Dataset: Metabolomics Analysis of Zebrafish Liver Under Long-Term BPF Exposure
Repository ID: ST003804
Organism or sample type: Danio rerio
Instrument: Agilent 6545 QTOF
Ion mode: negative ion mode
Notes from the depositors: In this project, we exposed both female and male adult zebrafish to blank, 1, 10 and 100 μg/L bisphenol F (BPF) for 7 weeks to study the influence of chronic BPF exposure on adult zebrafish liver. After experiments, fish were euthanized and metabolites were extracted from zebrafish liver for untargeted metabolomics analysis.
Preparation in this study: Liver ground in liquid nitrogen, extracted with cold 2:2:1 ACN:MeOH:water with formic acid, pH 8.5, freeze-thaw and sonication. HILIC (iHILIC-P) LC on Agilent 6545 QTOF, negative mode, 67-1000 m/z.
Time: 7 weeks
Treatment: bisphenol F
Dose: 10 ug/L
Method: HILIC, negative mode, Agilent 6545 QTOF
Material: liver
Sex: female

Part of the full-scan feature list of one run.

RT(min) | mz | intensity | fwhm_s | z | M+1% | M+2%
0.27 | 119.0 | 1.2e4 | 16 | - | - | -
0.47 | 119.0 | 1.2e4 | 8 | - | - | -
0.64 | 121.0 | 5.1e2 | 32 | - | - | -
0.65 | 96.0 | 7.1e2 | 26 | - | - | -
0.69 | 171.0 | 6.5e2 | 16 | - | - | -
0.69 | 97.0 | 5.6e2 | 19 | - | - | -
0.70 | 104.0 | 1.2e3 | 19 | - | - | -
0.70 | 169.1 | 9.2e2 | 15 | - | - | -
0.70 | 143.1 | 5.6e2 | 9 | - | - | -
0.72 | 208.9 | 6.5e2 | 14 | - | - | -
0.72 | 92.0 | 6.3e2 | 32 | - | - | -
0.74 | 77.0 | 7.6e2 | 64 | - | - | -
0.75 | 89.0 | 6.3e2 | 16 | - | - | -
0.77 | 173.0 | 2.3e3 | 15 | - | - | -
0.77 | 87.0 | 5.1e2 | 19 | - | - | -
0.80 | 143.1 | 4.9e2 | 11 | - | - | -
0.80 | 258.9 | 4.8e2 | 15 | - | - | -
0.82 | 95.0 | 1.2e4 | 30 | - | - | -
0.82 | 116.9 | 8.2e2 | 19 | - | - | -
0.82 | 336.9 | 7.8e2 | 15 | - | - | -
0.83 | 166.1 | 2.7e3 | 20 | - | - | -
0.83 | 83.0 | 7.2e2 | 18 | - | - | -
0.85 | 115.1 | 6.3e2 | 43 | - | - | -
0.85 | 101.1 | 4.4e2 | 10 | - | - | -
0.87 | 683.3 | 1.5e3 | 3 | - | - | -
0.88 | 507.3 | 1.3e3 | 6 | - | - | -
0.88 | 250.0 | 7.9e2 | 25 | - | - | -
0.88 | 84.0 | 7.2e2 | 25 | - | - | -
0.90 | 865.5 | 8.5e4 | 5 | 1 | 42 | 10
0.90 | 509.3 | 6.9e4 | 5 | 1 | 21 | 5
0.90 | 525.3 | 9.6e2 | 5 | - | - | -
0.92 | 473.3 | 9.3e3 | 6 | 1 | 24 | 4
0.92 | 325.2 | 6.6e3 | 7 | 1 | 20 | -
0.92 | 339.2 | 4.2e3 | 6 | 1 | 19 | -
0.92 | 747.5 | 2.4e3 | 5 | 1 | 46 | -
0.92 | 773.5 | 2.4e3 | 6 | 1 | 40 | -
0.92 | 769.5 | 1.0e3 | 7 | 1 | 56 | -
0.92 | 795.5 | 1.0e3 | 4 | - | - | -
0.92 | 771.5 | 9.4e2 | 5 | - | - | -
0.92 | 489.3 | 9.4e2 | 6 | - | - | -
0.92 | 535.3 | 8.8e2 | 7 | - | - | -
0.92 | 590.4 | 8.8e2 | 6 | - | - | -
0.92 | 279.2 | 7.7e2 | 8 | - | - | -
0.92 | 337.2 | 7.2e2 | 5 | - | - | -
0.92 | 143.1 | 4.7e2 | 7 | - | - | -
0.93 | 311.2 | 7.4e3 | 7 | 1 | 18 | -
0.93 | 321.2 | 4.5e3 | 6 | 1 | 18 | -
0.93 | 434.2 | 3.0e3 | 7 | 1 | 28 | -
0.93 | 265.1 | 2.9e3 | 7 | 1 | 16 | -
0.93 | 297.2 | 2.6e3 | 7 | 1 | 20 | -
0.93 | 719.5 | 1.4e3 | 6 | 1 | 43 | -
0.93 | 388.2 | 9.3e2 | 6 | - | - | -
0.93 | 745.5 | 5.4e2 | 4 | - | - | -
0.93 | 87.0 | 4.4e2 | 14 | - | - | -
0.95 | 605.4 | 3.7e3 | 6 | 1 | 34 | -
0.95 | 229.1 | 3.5e3 | 5 | - | - | -
0.95 | 408.2 | 2.9e3 | 6 | 1 | 24 | -
0.95 | 362.2 | 2.3e3 | 7 | 1 | 22 | -
0.95 | 357.3 | 1.5e3 | 6 | 1 | 34 | -
0.95 | 355.3 | 1.4e3 | 6 | - | - | -
0.95 | 360.2 | 1.1e3 | 6 | - | - | -
0.95 | 386.2 | 1.0e3 | 7 | - | - | -
0.95 | 591.4 | 7.5e2 | 7 | - | - | -
0.95 | 337.3 | 6.5e2 | 7 | - | - | -
0.95 | 370.0 | 5.4e2 | 6 | - | - | -
0.95 | 298.0 | 4.9e2 | 7 | - | - | -
0.97 | 327.2 | 3.7e5 | 6 | 1 | 10 | 13
0.97 | 281.3 | 2.2e5 | 7 | 1 | 14 | 23
0.97 | 301.2 | 7.1e4 | 6 | 1 | 14 | 18
0.97 | 883.5 | 5.5e4 | 5 | 1 | 35 | 30
0.97 | 881.5 | 4.7e4 | 5 | 1 | 37 | -
0.97 | 834.5 | 2.2e4 | 6 | 1 | 42 | 14
0.97 | 806.5 | 1.7e4 | 5 | 1 | 35 | 18
0.97 | 253.2 | 9.0e3 | 3 | 1 | 17 | -
0.97 | 305.2 | 4.2e3 | 6 | - | - | -
0.97 | 307.3 | 3.7e3 | 8 | 1 | 20 | 19
0.97 | 879.5 | 3.4e3 | 5 | 1 | 46 | -
0.97 | 907.5 | 3.3e3 | 5 | 1 | 41 | -
0.97 | 331.3 | 3.0e3 | 7 | 1 | 22 | -
0.97 | 909.5 | 2.5e3 | 6 | 1 | 43 | -
0.97 | 454.2 | 2.1e3 | 6 | 1 | 24 | -
0.97 | 269.2 | 1.5e3 | 4 | 1 | 19 | -
0.97 | 832.5 | 1.5e3 | 6 | - | - | -
0.97 | 833.5 | 1.4e3 | 5 | - | - | -
0.97 | 905.5 | 1.2e3 | 5 | 1 | 58 | -
0.97 | 305.2 | 1.1e3 | 7 | - | - | -
0.97 | 820.5 | 7.2e2 | 5 | - | - | -
0.97 | 315.2 | 6.3e2 | 6 | - | - | -
0.97 | 325.2 | 5.8e2 | 6 | - | - | -
0.97 | 332.2 | 5.3e2 | 6 | - | - | -
0.97 | 349.3 | 5.0e2 | 5 | - | - | -
0.97 | 354.2 | 5.0e2 | 5 | - | - | -
0.97 | 334.2 | 4.9e2 | 5 | - | - | -
0.98 | 255.2 | 2.0e5 | 8 | 1 | 12 | 1
0.98 | 279.2 | 1.3e5 | 7 | 1 | 13 | -
0.98 | 249.0 | 4.7e4 | 27 | - | - | -
0.98 | 855.5 | 1.1e4 | 5 | 1 | 45 | -
0.98 | 857.5 | 5.6e3 | 6 | 1 | 39 | -
0.98 | 277.2 | 5.3e3 | 8 | 1 | 17 | -
0.98 | 859.5 | 2.0e3 | 5 | 1 | 47 | 27
0.98 | 267.2 | 1.6e3 | 5 | - | - | -
0.98 | 529.3 | 1.3e3 | 5 | - | - | -
0.98 | 654.3 | 8.9e2 | 5 | 1 | 40 | -
0.98 | 869.5 | 8.5e2 | 9 | - | - | -
0.98 | 275.2 | 6.1e2 | 7 | - | - | -
0.98 | 251.2 | 5.9e2 | 6 | - | - | -
0.98 | 343.2 | 5.5e2 | 4 | - | - | -
0.98 | 555.3 | 5.1e2 | 6 | - | - | -
0.98 | 378.2 | 5.0e2 | 6 | - | - | -
1.00 | 697.3 | 7.2e3 | 5 | 1 | 29 | -
1.00 | 429.4 | 6.6e3 | 6 | 1 | 29 | -
1.00 | 309.2 | 4.5e3 | 5 | 1 | 20 | -
1.00 | 227.2 | 2.5e3 | 9 | 1 | 19 | -
1.00 | 269.1 | 1.6e3 | 4 | 1 | 17 | 29
1.00 | 241.2 | 1.4e3 | 9 | - | - | -
1.00 | 236.1 | 6.8e2 | 6 | - | - | -
1.00 | 527.3 | 6.1e2 | 7 | - | - | -
1.00 | 312.3 | 4.6e2 | 4 | - | - | -
1.00 | 483.3 | 4.4e2 | 7 | - | - | -
1.02 | 293.2 | 4.9e4 | 5 | 1 | 13 | 2
1.02 | 513.3 | 2.6e3 | 6 | 1 | 30 | -
1.02 | 536.5 | 1.5e3 | 4 | - | - | -
1.02 | 681.3 | 6.7e2 | 4 | - | - | -
1.02 | 221.2 | 5.7e2 | 4 | - | - | -
1.02 | 653.5 | 5.2e2 | 4 | - | - | -
1.03 | 515.3 | 2.9e5 | 6 | 1 | 21 | 4
1.03 | 786.5 | 4.1e3 | 7 | 1 | 44 | -
1.03 | 501.3 | 1.9e3 | 10 | - | - | -
1.03 | 199.2 | 1.0e3 | 9 | - | - | -
1.03 | 183.0 | 6.3e2 | 16 | - | - | -
1.03 | 313.1 | 5.5e2 | 10 | - | - | -
1.05 | 762.5 | 4.1e4 | 6 | 1 | 37 | 30
1.05 | 790.5 | 1.9e4 | 7 | 1 | 36 | 19
1.05 | 788.5 | 8.4e3 | 7 | 1 | 40 | -
1.05 | 736.5 | 4.8e3 | 7 | 1 | 35 | 21
1.05 | 746.5 | 1.6e3 | 8 | - | - | -
1.05 | 849.6 | 9.5e2 | 4 | - | - | -
1.05 | 239.1 | 8.5e2 | 7 | - | - | -
1.05 | 760.5 | 8.5e2 | 7 | 1 | 47 | -
1.05 | 776.5 | 8.3e2 | 7 | 1 | 45 | -
1.05 | 814.5 | 7.6e2 | 8 | 1 | 56 | -
1.05 | 205.2 | 5.0e2 | 4 | - | - | -
1.07 | 892.6 | 5.9e4 | 7 | 1 | 41 | -
1.07 | 894.6 | 3.4e4 | 7 | 1 | 33 | 11
1.07 | 890.6 | 2.0e4 | 6 | 1 | 46 | -
1.07 | 876.6 | 2.9e3 | 7 | 1 | 51 | -
1.07 | 880.6 | 2.4e3 | 7 | 1 | 52 | -
1.07 | 878.6 | 2.0e3 | 7 | 1 | 47 | -
1.07 | 912.5 | 1.6e3 | 7 | 1 | 46 | -
1.07 | 920.6 | 1.5e3 | 7 | 1 | 42 | 24
1.07 | 918.6 | 1.4e3 | 7 | 1 | 43 | -
1.07 | 938.6 | 1.3e3 | 7 | 1 | 61 | -
1.07 | 916.6 | 1.2e3 | 7 | 1 | 56 | -
1.07 | 914.6 | 1.1e3 | 9 | 1 | 56 | -
1.07 | 940.6 | 8.2e2 | 7 | 1 | 51 | -
1.07 | 888.5 | 8.2e2 | 7 | 1 | 57 | -
1.07 | 716.5 | 5.6e2 | 5 | - | - | -
1.08 | 866.6 | 4.2e5 | 7 | 1 | 47 | 19
1.08 | 820.6 | 1.2e5 | 7 | 1 | 36 | 6
1.08 | 818.6 | 3.1e4 | 7 | 1 | 35 | -
1.08 | 840.5 | 2.7e4 | 7 | 1 | 37 | -
1.08 | 850.6 | 2.5e4 | 6 | 1 | 38 | 24
1.08 | 844.6 | 1.2e4 | 7 | 1 | 35 | -
1.08 | 846.6 | 1.1e4 | 6 | 1 | 36 | 5
1.08 | 842.6 | 9.3e3 | 7 | 1 | 35 | -
1.08 | 804.6 | 6.4e3 | 7 | 1 | 38 | 16
1.08 | 864.5 | 5.9e3 | 7 | 1 | 45 | -
1.08 | 848.6 | 4.4e3 | 7 | 1 | 36 | -
1.08 | 816.5 | 2.1e3 | 7 | 1 | 41 | -
1.08 | 802.6 | 1.8e3 | 7 | 1 | 45 | -
1.08 | 824.5 | 1.7e3 | 7 | 1 | 45 | -
1.08 | 874.6 | 1.4e3 | 7 | 1 | 44 | -
1.08 | 826.6 | 9.8e2 | 6 | 1 | 43 | -
1.08 | 828.6 | 9.1e2 | 6 | 1 | 45 | -
1.08 | 834.6 | 8.3e2 | 6 | - | - | -
1.08 | 830.6 | 7.9e2 | 6 | 1 | 57 | -
1.08 | 838.5 | 5.1e2 | 10 | - | - | -
1.08 | 832.6 | 5.0e2 | 5 | - | - | -
1.10 | 157.1 | 8.2e3 | 6 | 1 | 11 | -
1.10 | 171.1 | 4.2e3 | 7 | - | - | -
1.10 | 794.6 | 1.3e3 | 8 | - | - | -
1.10 | 832.6 | 6.2e2 | 6 | - | - | -
1.10 | 336.2 | 5.4e2 | 4 | - | - | -
1.12 | 364.2 | 5.7e2 | 5 | - | - | -
1.12 | 543.3 | 5.4e2 | 8 | - | - | -
1.13 | 545.3 | 3.3e3 | 9 | 1 | 26 | -
1.13 | 165.0 | 7.8e2 | 6 | - | - | -
1.17 | 531.3 | 4.5e6 | 8 | 1 | 29 | 9
1.17 | 529.3 | 1.6e4 | 7 | 1 | 24 | -
1.18 | 498.3 | 1.8e4 | 7 | 1 | 23 | 5
1.18 | 113.0 | 1.1e4 | 5 | - | - | -
1.18 | 143.1 | 1.9e3 | 9 | - | - | -
1.20 | 220.1 | 3.8e3 | 6 | - | - | -
1.20 | 763.6 | 3.6e3 | 8 | 1 | 34 | -
1.20 | 69.0 | 1.9e3 | 5 | - | - | -
1.22 | 185.0 | 4.0e3 | 7 | - | - | -
1.22 | 545.3 | 1.7e3 | 10 | - | - | -
1.22 | 182.0 | 9.4e2 | 5 | - | - | -
1.22 | 129.1 | 7.1e2 | 5 | - | - | -
1.23 | 568.3 | 1.8e3 | 5 | 1 | 44 | -
